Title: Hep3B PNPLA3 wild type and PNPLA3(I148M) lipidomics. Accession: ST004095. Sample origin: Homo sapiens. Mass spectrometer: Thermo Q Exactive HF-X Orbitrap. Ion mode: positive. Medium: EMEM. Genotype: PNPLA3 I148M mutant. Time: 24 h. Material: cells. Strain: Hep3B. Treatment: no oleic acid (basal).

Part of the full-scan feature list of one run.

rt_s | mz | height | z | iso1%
1364 | 950.9109 | 1.0e7 | 1 | 68
1365 | 1016.9577 | 1.1e7 | - | -
1367 | 369.3514 | 5.1e7 | 1 | 30
1367 | 1431.3590 | 2.4e7 | 1 | 107
1367 | 724.6963 | 1.3e7 | 1 | 54
1372 | 1017.9603 | 9.7e6 | 1 | 43
1375 | 990.9423 | 4.5e7 | 1 | 71
1378 | 369.3514 | 2.1e7 | 1 | 32
1379 | 964.9265 | 5.0e7 | 1 | 67
1401 | 369.3513 | 5.5e7 | 1 | 30
1401 | 752.7275 | 1.5e7 | 1 | 59
1402 | 1487.4217 | 3.0e7 | 1 | 114
1411 | 992.9574 | 1.0e7 | 1 | 71
1416 | 369.3513 | 7.8e6 | 1 | 29
1442 | 369.3514 | 7.2e6 | 1 | 32
1461 | 369.3513 | 1.2e7 | 1 | 28
